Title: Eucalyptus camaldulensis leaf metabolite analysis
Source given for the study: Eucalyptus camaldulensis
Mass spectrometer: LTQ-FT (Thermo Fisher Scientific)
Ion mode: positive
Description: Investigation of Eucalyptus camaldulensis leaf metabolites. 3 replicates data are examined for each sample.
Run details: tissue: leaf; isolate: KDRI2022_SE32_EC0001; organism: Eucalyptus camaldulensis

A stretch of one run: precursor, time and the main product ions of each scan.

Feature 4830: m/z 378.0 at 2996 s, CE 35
310.0 999

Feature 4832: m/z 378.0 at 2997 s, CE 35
310.0 999

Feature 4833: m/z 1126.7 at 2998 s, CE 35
865.6 19
866.6 17
900.6 17
951.7 15
995.8 22
996.6 75
997.6 61
1039.7 31
1040.7 39
1064.7 17
1066.6 111
1067.6 907
1068.6 999
1097.7 30
1098.6 46
1107.0 25
1107.7 205
1108.7 267

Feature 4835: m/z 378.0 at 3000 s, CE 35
310.0 999

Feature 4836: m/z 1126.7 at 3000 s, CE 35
864.5 11
865.5 20
900.5 11
901.6 12
995.8 15
996.6 51
997.6 60
1039.6 35
1040.7 38
1064.7 15
1066.6 87
1067.6 606
1068.6 999
1069.6 16
1097.6 16
1098.7 44
1107.6 131
1108.6 276

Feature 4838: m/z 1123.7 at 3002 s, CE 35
863.5 25
898.6 16
948.6 11
994.6 70
1037.7 35
1061.7 14
1065.7 999
1066.8 23
1095.6 29
1105.7 216

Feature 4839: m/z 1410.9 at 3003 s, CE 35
768.1 234
1346.8 999

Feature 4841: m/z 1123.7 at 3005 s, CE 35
863.6 23
898.6 19
948.7 14
994.6 78
1037.6 37
1061.7 16
1065.6 999
1066.7 36
1095.7 41
1105.7 241
1106.7 11

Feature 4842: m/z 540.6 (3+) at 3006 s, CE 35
369.8 111
426.3 101
441.2 86
455.7 119
466.8 90
483.0 999
484.0 197
505.8 81
512.2 85
519.8 150
523.3 136
525.6 117
527.4 258
671.4 90
679.9 159
736.2 363
801.4 98
872.6 175

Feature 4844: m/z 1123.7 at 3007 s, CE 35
863.6 23
898.5 16
948.6 13
994.6 75
1037.6 36
1061.6 15
1065.6 999
1066.7 40
1095.7 47
1105.7 242
1106.7 13

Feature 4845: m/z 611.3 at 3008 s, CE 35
195.1 150
196.1 98
236.2 72
366.3 120
367.3 79
368.2 72
369.2 99
397.3 423
398.3 834
399.3 604
436.3 84
437.3 123
438.3 89
448.2 345
449.2 999
450.2 734
578.3 182
579.3 279

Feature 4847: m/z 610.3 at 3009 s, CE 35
174.2 28
195.1 146
224.3 25
236.2 59
365.4 105
366.3 67
368.3 100
369.2 46
397.3 923
398.3 403
434.2 28
436.2 134
437.3 56
448.2 999
449.2 476
577.3 168
578.3 144
592.2 31
